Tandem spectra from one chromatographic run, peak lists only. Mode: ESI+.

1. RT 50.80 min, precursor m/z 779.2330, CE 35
Peak m/z | Abundance
:-: | :-:
761.5471 | 16
743.5875 | 100
667.3349 | 13
522.5312 | 11
521.8425 | 13
447.8878 | 13
444.7716 | 11
432.2674 | 24
355.8019 | 15
326.8815 | 12
294.2267 | 11
283.2370 | 19
282.2399 | 20
281.1379 | 19

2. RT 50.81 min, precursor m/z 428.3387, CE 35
Peak m/z | Abundance
:-: | :-:
412.1494 | 38
411.2024 | 26
410.3395 | 28
405.0467 | 51
404.3906 | 44
397.1177 | 14
387.3031 | 100
386.6932 | 13
384.2285 | 9
378.7181 | 12
354.3580 | 5
341.1178 | 14
224.1603 | 11

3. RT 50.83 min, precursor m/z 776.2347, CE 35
Peak m/z | Abundance
:-: | :-:
759.4240 | 29
758.4827 | 69
740.4253 | 83
520.2990 | 17
519.0082 | 23
502.9065 | 93
502.3047 | 18
445.0826 | 42
428.9753 | 64
370.9698 | 60
355.1519 | 36
341.0613 | 30
281.0882 | 100
267.0821 | 24

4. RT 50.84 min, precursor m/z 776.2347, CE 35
Peak m/z | Abundance
:-: | :-:
760.6052 | 100
759.8241 | 81
741.5769 | 90
740.7549 | 36
521.2623 | 23
504.0428 | 62
503.1163 | 38
430.0752 | 63
429.1803 | 45
371.9847 | 27
370.8373 | 36
355.2483 | 33
282.1329 | 52
281.0938 | 60

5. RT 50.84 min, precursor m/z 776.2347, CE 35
Peak m/z | Abundance
:-: | :-:
761.4756 | 83
742.6454 | 100
741.8419 | 77
521.2829 | 80
505.0131 | 89
504.2269 | 32
503.0350 | 37
446.3453 | 46
431.0013 | 45
370.7225 | 34
283.2220 | 71
282.0876 | 50
281.1124 | 84
267.0403 | 38

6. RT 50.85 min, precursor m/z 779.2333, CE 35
Peak m/z | Abundance
:-: | :-:
762.1973 | 44
760.9360 | 45
743.6238 | 100
742.9030 | 44
505.9173 | 36
504.0210 | 29
502.9520 | 18
445.7250 | 35
430.9720 | 31
430.0831 | 31
284.2441 | 20
283.1388 | 26
282.0858 | 25
267.1317 | 34

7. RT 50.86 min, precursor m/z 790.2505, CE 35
Peak m/z | Abundance
:-: | :-:
772.6574 | 8
740.6002 | 17
518.7517 | 11
502.7952 | 45
444.9523 | 35
428.9735 | 41
415.0567 | 9
370.8606 | 44
355.0900 | 41
341.1602 | 30
281.1339 | 100
267.0695 | 19
265.0718 | 9
251.1265 | 8

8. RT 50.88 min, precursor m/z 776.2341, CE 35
Peak m/z | Abundance
:-: | :-:
759.3291 | 15
758.3914 | 40
740.5190 | 83
518.8091 | 27
502.8660 | 100
502.2533 | 12
444.9139 | 45
429.0779 | 67
370.8954 | 54
355.0844 | 34
341.1087 | 25
296.9240 | 14
281.1478 | 98
267.1654 | 23

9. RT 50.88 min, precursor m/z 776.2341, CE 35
Peak m/z | Abundance
:-: | :-:
760.4763 | 100
759.7038 | 34
741.6879 | 67
740.8796 | 68
521.3741 | 38
503.8505 | 86
502.7385 | 44
430.0856 | 64
428.9974 | 62
372.0145 | 36
371.0070 | 45
341.0737 | 46
282.1755 | 76
281.0817 | 83

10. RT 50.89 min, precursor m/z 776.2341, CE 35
Peak m/z | Abundance
:-: | :-:
761.4290 | 45
742.6180 | 93
741.5931 | 51
521.6086 | 36
504.8750 | 100
503.7858 | 36
502.8806 | 40
445.9752 | 32
371.1913 | 28
341.1912 | 34
283.1176 | 29
282.0992 | 43
281.0651 | 98
267.0298 | 28

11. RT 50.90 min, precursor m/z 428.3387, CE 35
Peak m/z | Abundance
:-: | :-:
411.8633 | 23
410.2067 | 12
404.7525 | 52
397.2028 | 6
387.3821 | 100
386.7065 | 24
379.3437 | 9
341.1338 | 18
239.0901 | 4

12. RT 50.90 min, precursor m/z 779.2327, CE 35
Peak m/z | Abundance
:-: | :-:
762.2608 | 12
760.5978 | 9
743.6323 | 100
742.7752 | 11
667.3701 | 11
522.4214 | 10
521.7005 | 12
431.2864 | 12
373.3317 | 15
356.8633 | 9
283.1823 | 14
281.9568 | 15
281.2339 | 13
251.0173 | 9

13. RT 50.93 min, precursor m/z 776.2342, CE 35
Peak m/z | Abundance
:-: | :-:
759.4662 | 19
758.4720 | 47
740.5352 | 65
739.8126 | 18
518.8896 | 26
502.8161 | 100
444.9290 | 42
428.9893 | 55
370.9326 | 47
355.2116 | 29
341.0511 | 22
296.8788 | 14
281.1125 | 82
267.0893 | 18

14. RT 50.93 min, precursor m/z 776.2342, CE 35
Peak m/z | Abundance
:-: | :-:
760.4008 | 100
741.7087 | 46
740.8927 | 46
521.2889 | 24
503.9008 | 47
502.7800 | 52
444.9080 | 17
429.9124 | 34
370.9744 | 37
355.9714 | 28
355.0294 | 29
282.1093 | 36
281.1178 | 75
269.1660 | 20

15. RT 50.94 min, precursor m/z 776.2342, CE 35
Peak m/z | Abundance
:-: | :-:
761.3773 | 81
742.7132 | 78
741.3511 | 29
522.3287 | 21
521.2339 | 53
504.4178 | 56
502.9177 | 21
446.8983 | 32
445.0691 | 20
430.8071 | 43
373.1279 | 24
370.9444 | 41
282.6962 | 51
281.1640 | 100

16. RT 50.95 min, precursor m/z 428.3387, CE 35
Peak m/z | Abundance
:-: | :-:
412.1846 | 44
411.4557 | 23
409.7998 | 9
405.3330 | 14
404.6974 | 55
403.8871 | 18
393.0865 | 11
387.2506 | 100
383.2956 | 9
379.4522 | 8
365.2044 | 17
340.8406 | 32
336.2049 | 9
316.1984 | 10

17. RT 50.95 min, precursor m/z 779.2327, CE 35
Peak m/z | Abundance
:-: | :-:
762.5798 | 19
760.4179 | 28
749.3322 | 16
743.9739 | 42
743.2912 | 100
505.8690 | 44
504.9249 | 18
447.3414 | 22
432.2225 | 30
283.0208 | 20
282.0911 | 47
281.1527 | 51
271.1607 | 15
266.7616 | 18

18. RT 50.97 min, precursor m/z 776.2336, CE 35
Peak m/z | Abundance
:-: | :-:
759.3884 | 21
758.4608 | 41
740.4308 | 85
520.2397 | 13
518.8458 | 33
502.8829 | 90
502.2763 | 20
444.8758 | 42
428.9778 | 63
370.9325 | 52
355.1085 | 39
341.1080 | 24
281.0692 | 100
267.0160 | 23

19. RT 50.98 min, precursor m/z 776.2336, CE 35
Peak m/z | Abundance
:-: | :-:
760.3674 | 100
758.9715 | 20
741.5762 | 63
740.5906 | 34
521.5728 | 31
504.0225 | 32
503.1838 | 64
430.0721 | 43
429.0244 | 25
372.1544 | 29
370.7958 | 23
356.1353 | 28
282.1887 | 49
281.1130 | 55

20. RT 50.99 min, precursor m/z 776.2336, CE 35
Peak m/z | Abundance
:-: | :-:
761.2991 | 41
742.7311 | 64
742.1127 | 80
504.7878 | 63
503.8975 | 29
447.0023 | 28
431.0495 | 28
370.8080 | 27
356.9719 | 29
355.1431 | 26
283.1273 | 32
282.0266 | 30
281.0913 | 100
267.0856 | 27

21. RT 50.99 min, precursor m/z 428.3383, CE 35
Peak m/z | Abundance
:-: | :-:
412.2159 | 23
411.3548 | 20
410.0789 | 19
404.6658 | 37
400.3026 | 12
397.1788 | 18
393.1345 | 6
387.3554 | 100
384.1959 | 9
382.3929 | 5
369.6651 | 5
341.2104 | 19
322.9340 | 4
271.2444 | 6

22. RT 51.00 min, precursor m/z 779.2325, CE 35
Peak m/z | Abundance
:-: | :-:
761.8947 | 35
760.6859 | 78
743.8630 | 75
743.2549 | 100
742.3798 | 38
504.7042 | 54
503.8249 | 38
431.8738 | 34
430.9564 | 37
430.0352 | 31
371.0371 | 31
342.1737 | 27
283.0237 | 63
281.1500 | 49

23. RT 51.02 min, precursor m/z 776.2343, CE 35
Peak m/z | Abundance
:-: | :-:
759.4661 | 26
758.3928 | 52
740.5396 | 75
520.2367 | 14
518.8676 | 30
502.8260 | 100
444.9089 | 46
428.9764 | 57
370.9336 | 49
355.1525 | 35
341.0463 | 26
296.8664 | 15
281.1117 | 86
267.0630 | 19

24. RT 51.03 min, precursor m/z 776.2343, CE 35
Peak m/z | Abundance
:-: | :-:
760.4481 | 100
741.5704 | 30
740.6498 | 18
522.3837 | 11
521.2614 | 13
503.9119 | 20
502.8109 | 24
446.0798 | 12
430.0294 | 16
429.1006 | 13
371.1125 | 12
355.0026 | 18
282.1476 | 26
281.0751 | 25

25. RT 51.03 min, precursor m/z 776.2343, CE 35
Peak m/z | Abundance
:-: | :-:
761.2966 | 81
742.6639 | 100
741.9160 | 72
504.9453 | 62
504.0847 | 29
502.9532 | 39
446.9156 | 30
444.9546 | 34
431.1199 | 40
430.0503 | 41
372.3159 | 36
283.1679 | 48
282.0739 | 34
281.0945 | 69

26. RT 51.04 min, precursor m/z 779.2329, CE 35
Peak m/z | Abundance
:-: | :-:
762.4980 | 19
743.6613 | 100
742.8489 | 71
521.5018 | 19
520.0060 | 16
505.9632 | 24
504.7516 | 26
504.0533 | 18
447.0784 | 25
432.1299 | 15
431.0332 | 21
283.2328 | 71
282.0042 | 41
281.1634 | 30

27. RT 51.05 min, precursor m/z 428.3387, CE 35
Peak m/z | Abundance
:-: | :-:
412.3262 | 6
410.4009 | 14
405.2300 | 10
397.1277 | 6
387.8921 | 4
387.2215 | 100
346.0009 | 4
341.1744 | 23
255.2332 | 6
185.1521 | 7
184.1825 | 4

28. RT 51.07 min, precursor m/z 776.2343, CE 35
Peak m/z | Abundance
:-: | :-:
759.4739 | 23
758.4628 | 52
740.4866 | 78
520.2735 | 12
518.8693 | 26
502.8394 | 100
444.8800 | 40
428.9896 | 66
371.0987 | 42
355.0714 | 30
341.0814 | 21
296.9287 | 16
281.1092 | 86
267.0001 | 20

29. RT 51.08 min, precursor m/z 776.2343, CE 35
Peak m/z | Abundance
:-: | :-:
760.4744 | 100
759.6908 | 24
741.8686 | 19
741.1855 | 53
522.4648 | 18
503.8585 | 43
502.8495 | 37
430.0743 | 25
371.0873 | 19
355.0303 | 29
342.0972 | 17
341.1466 | 18
282.0878 | 32
281.2003 | 58

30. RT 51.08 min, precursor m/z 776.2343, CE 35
Peak m/z | Abundance
:-: | :-:
761.2864 | 39
742.6224 | 100
741.9044 | 74
521.2218 | 60
505.0096 | 56
504.1870 | 53
502.8502 | 45
445.0331 | 47
431.1461 | 46
372.9522 | 41
370.8918 | 36
354.9841 | 29
282.0719 | 50
280.9900 | 55

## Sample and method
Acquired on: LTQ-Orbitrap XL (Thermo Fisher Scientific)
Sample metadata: blank injection
Data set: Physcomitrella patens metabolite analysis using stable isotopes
